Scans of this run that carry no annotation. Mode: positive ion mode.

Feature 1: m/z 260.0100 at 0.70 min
Strong [>30%] | 84.960 / 172.978 / 190.989 / 200.973 / 218.984
Medium [5-30%] | 102.970 / 116.988 / 134.999 / 144.983 / 154.968 / 162.994 / 182.963 / 204.020 / 232.015
Weak [<5%] | 186.010 / 214.004 / 231.970 / 241.954

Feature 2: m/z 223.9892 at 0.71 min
Strong [>30%] | 116.988 / 134.999 / 144.983 / 162.994 / 190.988
Medium [5-30%] | 68.982 / 98.978 / 126.973 / 153.009 / 172.978 / 200.973 / 218.984
Weak [<5%] | 86.993 / 154.968

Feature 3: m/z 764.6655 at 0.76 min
Strong [>30%] | 122.924 / 124.923 / 206.886
Medium [5-30%] | 190.912 / 208.884 / 274.874 / 276.872 / 290.847 / 292.846
Weak [<5%] | 192.910 / 208.973

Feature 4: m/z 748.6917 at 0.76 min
Strong [>30%] | 122.926 / 124.924
Medium [5-30%] | 190.915 / 192.913 / 206.889 / 208.888 / 208.976 / 274.879 / 276.877
Weak [<5%] | 258.904 / 290.853 / 292.851

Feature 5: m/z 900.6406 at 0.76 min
Strong [>30%] | 122.924 / 124.923 / 190.912 / 206.886 / 274.874
Medium [5-30%] | 192.910 / 208.884 / 208.973 / 258.900 / 276.872 / 290.848 / 292.847
Weak [<5%] | 192.998 / 260.898

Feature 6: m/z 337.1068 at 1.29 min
Strong [>30%] | 173.078 / 175.083 / 193.064
Medium [5-30%] | 105.012 / 121.007 / 123.023 / 137.038 / 147.023 / 149.038 / 149.060 / 157.835 / 161.059 / 165.091 / 167.050 / 174.082 / 175.054 / 177.091 / 285.939

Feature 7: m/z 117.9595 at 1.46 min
Strong [>30%] | 58.065 / 59.073
Medium [5-30%] | 76.933
Weak [<5%] | 59.930 / 94.943

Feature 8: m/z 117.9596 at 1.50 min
Strong [>30%] | 58.065 / 59.073
Medium [5-30%] | 76.933
Weak [<5%] | 59.930 / 94.943

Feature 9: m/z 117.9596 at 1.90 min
Strong [>30%] | 58.065 / 59.073
Medium [5-30%] | 76.933
Weak [<5%] | 59.930 / 94.943

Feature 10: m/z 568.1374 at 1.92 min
Strong [>30%] | 177.033 / 231.044 / 243.044
Medium [5-30%] | 100.965 / 130.050 / 136.039 / 140.016 / 142.032 / 160.006 / 184.212 / 211.073 / 215.049 / 235.021 / 245.059 / 288.065 / 391.007 / 406.704

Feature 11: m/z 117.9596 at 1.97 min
Strong [>30%] | 58.065 / 59.073
Medium [5-30%] | 76.933
Weak [<5%] | 59.930 / 94.943

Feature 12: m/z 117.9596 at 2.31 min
Strong [>30%] | 58.065 / 59.073
Medium [5-30%] | 76.933
Weak [<5%] | 59.930 / 94.943

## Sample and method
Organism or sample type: Piper
Acquired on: Orbitrap ID-X
Preparation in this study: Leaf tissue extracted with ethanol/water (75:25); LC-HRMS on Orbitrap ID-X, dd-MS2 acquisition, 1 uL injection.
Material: leaf
Extract: ethanol/water 75:25
Method: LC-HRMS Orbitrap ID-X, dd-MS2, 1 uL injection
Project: Piper Plants LC-HRMS Screening
Keywords: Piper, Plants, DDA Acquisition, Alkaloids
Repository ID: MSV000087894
